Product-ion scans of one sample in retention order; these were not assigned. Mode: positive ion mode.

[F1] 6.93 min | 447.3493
strong (>30%): 209.1096 210.0905 429.3996 430.5021 431.5137
medium (5-30%): 129.0468 131.0381 141.1322 148.0623 163.1176 191.0672 192.0783 193.1786 290.1655 401.3584 402.3536 428.3691
weak (<5%): 400.4674

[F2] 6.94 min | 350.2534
strong (>30%): 171.1199
medium (5-30%): 115.0936 133.1043 143.0887 218.1570 350.2540
weak (<5%): 117.0729

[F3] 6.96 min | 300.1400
strong (>30%): 282.2616 283.2339
medium (5-30%): 80.9938 199.1000 206.0790 213.1461 214.9163 217.1906 240.0673 253.9351 258.1022 258.9758 264.2520 268.2478 272.2989
weak (<5%): 211.1639 281.3356

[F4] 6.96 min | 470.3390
strong (>30%): 470.3371
medium (5-30%): 232.1106
weak (<5%): 123.0529 152.0320 152.0540 153.0382 169.0552 170.0647 185.0987 186.1048 329.1728 330.1764 385.1792 396.2895 453.5115

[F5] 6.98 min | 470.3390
strong (>30%): 453.4060
medium (5-30%): 232.1349 329.1891 370.6819 385.2414 396.4042 410.2806 411.1573 412.3544 434.2837 451.5493 461.7943

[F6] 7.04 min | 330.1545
strong (>30%): 186.0786 268.2197 270.2331 312.2993
medium (5-30%): 130.0580 145.1583 207.2364 217.0974 256.2490 258.1526 271.1306 272.1016 274.2193 281.2851 287.3374 297.3097 311.2567 313.2444

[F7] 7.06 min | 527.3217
strong (>30%): 191.1541 227.0245 398.1769 401.2326 454.1360 510.3390
medium (5-30%): 328.2939 388.4071 467.1796 469.2889 471.1927 508.9198 509.6771 527.3178
weak (<5%): 127.0577 207.0495 208.0914 327.2664

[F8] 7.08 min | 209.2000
strong (>30%): 149.0471 166.9823 191.0731
medium (5-30%): 139.1277 181.1258 182.2008
weak (<5%): 121.1124 165.9643

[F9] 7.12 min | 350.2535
strong (>30%): 171.1198
medium (5-30%): 115.0936 133.1043 143.0887 218.1570 350.2540
weak (<5%): 117.0729

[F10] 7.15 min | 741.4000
strong (>30%): 683.3467
medium (5-30%): 627.2847 741.4016

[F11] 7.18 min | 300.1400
strong (>30%): 282.3327 283.1719
medium (5-30%): 140.1061 171.0560 180.9154 200.1293 224.1677 226.0837 232.1908 235.0711 237.8565 240.1432 241.1486 242.2311 245.0977 254.2943 258.2646 285.3015

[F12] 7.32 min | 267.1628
strong (>30%): 176.1115 249.1132
medium (5-30%): 97.1088 111.1474 123.0915 129.0112 130.1565 150.9911 165.1283 169.0986 177.0903 193.2165 207.1071 209.0571 211.2350 225.1422 231.2143 235.2825

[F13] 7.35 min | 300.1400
strong (>30%): 265.2333 282.2801 283.2559
medium (5-30%): 71.9447 113.1495 117.0056 168.0209 199.9627 209.1653 211.1208 226.2218 229.2485 240.1650 240.9933 243.2482 257.3000 281.1872 284.0303

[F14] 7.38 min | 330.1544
strong (>30%): 186.0378 268.2657 270.1683 271.2531 312.2816 313.2158
medium (5-30%): 130.1371 148.0742 207.1357 254.1376 256.0778 262.1854 269.2658 272.2743 289.1479 295.1291 311.3092
weak (<5%): 286.2198

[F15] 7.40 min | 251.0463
strong (>30%): 233.1835
medium (5-30%): 123.1208 149.1708 150.1508 177.1866 179.1639 191.1872 207.2646 209.1941 215.2521 223.2079 232.2193
weak (<5%): 152.9085 193.1372 234.1627

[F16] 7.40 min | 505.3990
strong (>30%): 107.9668 163.0152 164.9207 184.0731 371.1617 376.1709 385.1775 445.2729 446.2726
medium (5-30%): 160.0998 188.0717 204.9841 205.1042 275.7515 400.9933 401.7056 421.1659 432.2411

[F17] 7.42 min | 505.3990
strong (>30%): 445.2762 447.2138 487.4396 488.2918
medium (5-30%): 348.9814 384.3468 385.2393 420.8274 444.5460 446.2796 459.3141 461.4363 462.2932 469.1027 470.1840 473.4576 476.4411 497.2165

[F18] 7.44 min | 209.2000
strong (>30%): 149.0288 167.1035 191.0402
medium (5-30%): 139.0929 153.0926

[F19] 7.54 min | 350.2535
strong (>30%): 171.1198
medium (5-30%): 115.0936 133.1043 143.0887 218.1570 350.2539

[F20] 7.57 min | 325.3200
strong (>30%): 266.2570 267.1458 307.2475
medium (5-30%): 114.1290 115.0877 123.1385 241.0422 251.2288 253.3095 261.2391 265.0761 269.2558 279.2388 281.2847 289.3331 290.1942 293.1376 308.2545

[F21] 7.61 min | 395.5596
strong (>30%): 95.0861

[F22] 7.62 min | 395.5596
strong (>30%): 95.0598
medium (5-30%): 96.1036 378.3434
weak (<5%): 337.0794

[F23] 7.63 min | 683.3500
strong (>30%): 571.2218 627.2842 683.3462
medium (5-30%): 195.0417 219.1742 383.1974 515.1590
weak (<5%): 327.1356

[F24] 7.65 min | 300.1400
strong (>30%): 90.0499 268.2240 300.1427
medium (5-30%): 168.2198 240.2581 240.9891 254.2669 258.9440 282.2004 283.2619
weak (<5%): 207.1568 271.2836

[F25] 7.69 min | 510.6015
strong (>30%): 163.1168 164.1230 191.0897 192.0957 193.1017 210.1286
medium (5-30%): 133.0842 162.1106
weak (<5%): 134.0904

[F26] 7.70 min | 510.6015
strong (>30%): 192.1153 210.1274
medium (5-30%): 163.1383 191.1320 193.1212 211.1196 463.6669 493.4246

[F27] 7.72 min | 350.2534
strong (>30%): 171.1199
medium (5-30%): 115.0937 133.1043 143.0887 218.1570 350.2541
weak (<5%): 117.0729

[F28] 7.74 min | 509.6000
strong (>30%): 162.1105 163.1168 191.0895 192.0957 209.1221 210.1285
medium (5-30%): 133.0840 164.1230 190.0834 193.1018

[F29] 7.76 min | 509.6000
strong (>30%): 191.1093 192.0905 209.1010 210.1043
medium (5-30%): 162.1243 163.0919 190.1207 193.0782
weak (<5%): 150.1867 492.5350

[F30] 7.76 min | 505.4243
strong (>30%): 159.0915 160.0978 188.0705 189.0771 205.1483 206.1027 371.1635 415.3444
medium (5-30%): 132.0954 146.1110 164.9201 369.3067 376.1735 385.1785 400.9818 411.2085 445.2722 476.5418

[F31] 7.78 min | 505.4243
strong (>30%): 447.2845
medium (5-30%): 206.1386 487.2997 488.2909
weak (<5%): 445.2414 476.5653

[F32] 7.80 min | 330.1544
strong (>30%): 186.1014 270.0765 274.2255 311.2143 312.1689
medium (5-30%): 145.1194 180.0354 207.1320 232.0887 238.2381 258.1347 260.1846 270.9168 272.1454 273.2777 288.2202 294.0164 313.2887

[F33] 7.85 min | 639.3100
strong (>30%): 583.2487
medium (5-30%): 394.0897 395.0914 526.1842 527.1865 582.2460 639.3117
weak (<5%): 393.0863

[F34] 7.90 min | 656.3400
strong (>30%): 147.1166 600.2741 656.3395
medium (5-30%): 99.0697 257.7611 262.7281 355.1582 370.1868 420.4364 500.6571 504.9838 525.1581 526.1670 544.2094 607.8541 628.9669 639.3058 649.4702

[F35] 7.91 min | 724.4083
strong (>30%): 638.3616
medium (5-30%): 637.3198 656.6255 666.5024 668.2654 675.4606 689.5775 690.6800 701.9655 706.6282 707.6021
weak (<5%): 184.0898 665.5500 679.2003

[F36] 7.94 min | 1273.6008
strong (>30%): 581.2428
medium (5-30%): 393.0850 525.1815 637.3062

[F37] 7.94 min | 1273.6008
strong (>30%): 581.2424 637.2781
medium (5-30%): 525.1769

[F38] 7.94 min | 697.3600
strong (>30%): 637.3116 659.3346
medium (5-30%): 638.4154 660.4145 688.2985 688.9399

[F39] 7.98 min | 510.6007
strong (>30%): 163.1168 164.1229 191.0895 192.0956 193.1017 210.1286
medium (5-30%): 133.0840 162.1105 184.0734
weak (<5%): 134.0903

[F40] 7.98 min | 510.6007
strong (>30%): 192.0859 210.0882 492.5381
medium (5-30%): 163.0984 184.0534 191.0690 193.0842 209.1850 211.1012

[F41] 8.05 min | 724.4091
strong (>30%): 706.3368 707.4044
medium (5-30%): 453.1256 518.2213 536.1795 569.2772 638.3765 639.0499 659.4554 664.2498 666.2859 667.1498 675.5829 681.3920 688.4789 689.6188 690.5377 692.4234

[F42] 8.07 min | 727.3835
strong (>30%): 369.1823 613.2688 669.3312
medium (5-30%): 313.1205 525.1595 557.2056 614.2723 670.3365
weak (<5%): 370.1859 727.3863

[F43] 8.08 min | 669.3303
strong (>30%): 313.1206 369.1832 557.2081 613.2704 669.3331
medium (5-30%): 181.0264 245.0943 283.1100 370.1866 558.2108 614.2740
weak (<5%): 314.1243

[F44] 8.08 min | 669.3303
strong (>30%): 613.4482
medium (5-30%): 369.4167 557.3168

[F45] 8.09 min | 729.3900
strong (>30%): 614.2719 615.2764 670.3347 671.3389
medium (5-30%): 313.1184 369.1827 370.1860 371.1900 557.2131 558.2121 559.2131 613.2670 669.3284

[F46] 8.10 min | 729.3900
strong (>30%): 670.4216
medium (5-30%): 669.5212 671.3264

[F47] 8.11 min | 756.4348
strong (>30%): 369.1824 613.2688 669.3315
medium (5-30%): 93.1249 142.1077 177.9250 180.1385 199.9064 313.1194 389.4703 416.7235 512.9806 535.9263 557.2109 681.2557 716.9653
weak (<5%): 595.8223

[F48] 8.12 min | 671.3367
strong (>30%): 369.1825 370.1858 371.1883 558.2097 559.2119 614.2722 615.2754 671.3385
medium (5-30%): 181.0260 182.0294 245.0937 283.1091 284.1125 313.1198 314.1235 315.1255 557.2073 613.2677

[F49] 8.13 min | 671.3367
strong (>30%): 613.7228 614.3448
medium (5-30%): 369.2659 370.2469 558.2437 615.0572

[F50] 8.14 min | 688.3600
strong (>30%): 671.3282
weak (<5%): 387.2873 402.1210 670.5120

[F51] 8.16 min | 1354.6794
strong (>30%): 669.3078 686.3681
medium (5-30%): 613.4238 696.0781 775.4405 1040.5447 1076.8240 1296.2742

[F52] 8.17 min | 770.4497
strong (>30%): 669.2961
weak (<5%): 671.4347

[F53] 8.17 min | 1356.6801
strong (>30%): 670.5699 671.3420 687.6829 688.5992 691.2898 692.3514 961.7089 1021.9880 1077.4662 1239.8076 1272.5339 1298.4924
medium (5-30%): 613.2627 1054.5457 1258.4950 1273.7406 1296.7736 1299.5439

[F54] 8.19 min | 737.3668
strong (>30%): 369.1826 557.2067 613.2689 669.3314
medium (5-30%): 313.1198

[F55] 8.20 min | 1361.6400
strong (>30%): 691.3135 692.3398 693.3333

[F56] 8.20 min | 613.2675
strong (>30%): 181.0263 313.1204 369.1831 557.2079 613.2703
medium (5-30%): 189.0314 227.0474 245.0942 257.0578 283.1099 297.1257 314.1240 327.1363 370.1865 501.1448 558.2106
weak (<5%): 175.0159 241.0630

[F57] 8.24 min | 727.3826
strong (>30%): 369.1819 613.2676 669.3310
medium (5-30%): 557.2150 563.2593
weak (<5%): 119.0905 171.9177 221.0080

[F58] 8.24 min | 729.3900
strong (>30%): 670.3312
medium (5-30%): 669.3177 671.3328

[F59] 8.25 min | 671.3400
strong (>30%): 369.1823 370.1856 371.1881 558.2093 559.2117 614.2718 615.2750 671.3383
medium (5-30%): 181.0259 182.0291 245.0937 283.1087 284.1125 313.1197 314.1233 315.1254 557.2057 613.2681

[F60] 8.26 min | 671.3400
strong (>30%): 614.4172 615.2788
medium (5-30%): 370.2137 558.2333 613.5010

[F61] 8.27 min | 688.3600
strong (>30%): 98.9086 196.9918 267.7472 413.9829 434.0992 485.5755 620.2977 631.8364

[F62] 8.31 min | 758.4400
strong (>30%): 670.3091 671.2977
medium (5-30%): 669.3453

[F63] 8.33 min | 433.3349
strong (>30%): 163.1167 205.1052 206.1112 223.1380
medium (5-30%): 162.1105 191.1118 204.0988 372.3091 373.3149
weak (<5%): 136.1059 192.0958

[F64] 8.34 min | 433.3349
strong (>30%): 223.1363 401.3040
medium (5-30%): 205.1271 206.1135 372.3187 373.3036 400.3631 414.3334 415.3351
weak (<5%): 222.2523

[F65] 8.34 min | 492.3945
strong (>30%): 433.2720
medium (5-30%): 94.8609 121.8719 164.1222 168.9304 227.8708 275.3426 382.9345 403.7610 434.8103 474.4015

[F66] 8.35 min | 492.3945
strong (>30%): 433.3557 434.3872 447.3729 474.5404 483.1562 483.9494
medium (5-30%): 311.2447 321.1128 371.1357 372.2266 428.9338 435.2134 436.1381 455.4817 460.3725 463.6662 473.3405 475.5308

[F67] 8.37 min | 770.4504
strong (>30%): 669.4355
medium (5-30%): 422.9664 552.2858 610.4698 652.4865 671.0481 685.2413 702.4243 710.5847 711.5739 712.3638 713.2424 714.5282 738.5268 752.0596 753.0088 753.7044 762.1989

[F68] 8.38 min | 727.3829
strong (>30%): 369.1826 427.1888 613.2704 669.3307
medium (5-30%): 101.1355 141.9766 151.8970 200.8578 256.2299 289.2157 405.0620 462.9324 557.2007 562.8251 615.2163

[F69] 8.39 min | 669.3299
strong (>30%): 369.1823 557.2064 613.2684 669.3310
medium (5-30%): 181.0259 245.0937 283.1092 313.1197

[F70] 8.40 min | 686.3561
strong (>30%): 669.3215
medium (5-30%): 571.3793
weak (<5%): 668.4592

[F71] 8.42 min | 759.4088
strong (>30%): 401.2083 402.2117
medium (5-30%): 241.0622 245.0936 246.0969 701.3552 702.3618
weak (<5%): 189.0307 371.1977

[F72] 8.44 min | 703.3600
strong (>30%): 245.0938 401.2089 402.2120 403.2144
medium (5-30%): 189.0311 190.0346 241.0626 242.0660 246.0969 247.0991

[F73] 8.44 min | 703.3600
strong (>30%): 401.4510 402.1576
medium (5-30%): 402.9974 646.3073

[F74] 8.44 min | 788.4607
strong (>30%): 401.2085
medium (5-30%): 241.0621 245.0938 701.3592
weak (<5%): 695.3181

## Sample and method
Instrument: LTQ Velos ETD
Run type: pooled QC
Method: lipidomics LC-MS/MS positive mode
Title: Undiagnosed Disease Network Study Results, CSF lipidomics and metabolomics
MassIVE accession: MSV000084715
